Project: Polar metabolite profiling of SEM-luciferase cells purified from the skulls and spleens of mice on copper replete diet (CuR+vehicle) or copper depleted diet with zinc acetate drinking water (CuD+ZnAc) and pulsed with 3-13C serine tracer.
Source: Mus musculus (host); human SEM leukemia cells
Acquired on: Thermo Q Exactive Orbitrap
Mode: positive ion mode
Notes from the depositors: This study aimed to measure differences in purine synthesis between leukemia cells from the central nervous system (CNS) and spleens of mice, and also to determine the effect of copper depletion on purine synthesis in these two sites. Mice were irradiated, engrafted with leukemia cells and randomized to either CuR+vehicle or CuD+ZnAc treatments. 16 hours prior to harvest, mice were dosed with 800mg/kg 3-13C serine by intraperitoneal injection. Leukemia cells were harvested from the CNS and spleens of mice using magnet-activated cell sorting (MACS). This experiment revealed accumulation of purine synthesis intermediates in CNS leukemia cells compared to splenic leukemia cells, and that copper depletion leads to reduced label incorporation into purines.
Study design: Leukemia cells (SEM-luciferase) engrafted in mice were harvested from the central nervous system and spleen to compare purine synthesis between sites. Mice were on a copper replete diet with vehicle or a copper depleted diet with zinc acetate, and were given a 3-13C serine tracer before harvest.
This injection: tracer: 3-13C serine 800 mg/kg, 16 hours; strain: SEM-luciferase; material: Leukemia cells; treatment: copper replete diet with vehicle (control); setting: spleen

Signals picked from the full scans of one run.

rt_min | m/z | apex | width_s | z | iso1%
6.48 | 247.160 | 2.2e5 | 92 | - | -
6.48 | 353.308 | 2.2e5 | 29 | - | -
6.48 | 533.354 | 2.1e5 | 75 | - | -
6.48 | 472.310 | 1.9e5 | 80 | - | -
6.48 | 87.091 | 1.8e5 | 37 | - | -
6.48 | 368.080 | 1.7e5 | 13 | - | -
6.48 | 165.018 | 1.5e5 | 18 | - | -
6.48 | 186.148 | 1.5e5 | 46 | - | -
6.48 | 155.081 | 1.5e5 | 14 | - | -
6.48 | 115.050 | 1.5e5 | 47 | - | -
6.48 | 128.143 | 1.3e5 | 14 | - | -
6.50 | 198.148 | 3.2e5 | 80 | - | -
6.50 | 371.094 | 2.9e5 | 14 | - | -
6.50 | 251.179 | 2.1e5 | 72 | - | -
6.50 | 207.016 | 2.1e5 | 68 | - | -
6.50 | 208.101 | 2.0e5 | 13 | - | -
6.50 | 347.042 | 1.9e5 | 21 | - | -
6.50 | 156.080 | 1.6e5 | 46 | - | -
6.52 | 275.066 | 6.2e5 | 43 | - | -
6.52 | 85.076 | 5.7e5 | 6 | - | -
6.52 | 174.997 | 2.7e5 | 66 | - | -
6.52 | 157.133 | 2.0e5 | 83 | - | -
6.52 | 747.576 | 1.4e5 | 7 | - | -
6.52 | 720.556 | 1.4e5 | 27 | - | -
6.52 | 92.110 | 1.4e5 | 16 | - | -
6.52 | 250.172 | 1.2e5 | 24 | - | -
6.52 | 287.243 | 1.1e5 | 5 | - | -
6.52 | 95.060 | 1.1e5 | 9 | - | -
6.54 | 173.091 | 6.0e5 | 18 | - | -
6.54 | 162.106 | 5.7e5 | 12 | - | -
6.54 | 163.109 | 3.4e5 | 18 | - | -
6.54 | 119.084 | 2.0e5 | 36 | - | -
6.54 | 144.101 | 1.8e5 | 23 | - | -
6.54 | 461.181 | 1.7e5 | 51 | - | -
6.56 | 162.119 | 5.0e5 | 17 | - | -
6.56 | 385.055 | 3.4e5 | 31 | - | -
6.56 | 118.090 | 2.2e5 | 25 | - | -
6.56 | 441.921 | 1.9e5 | 36 | - | -
6.56 | 134.081 | 1.6e5 | 28 | - | -
6.56 | 290.231 | 1.4e5 | 15 | - | -
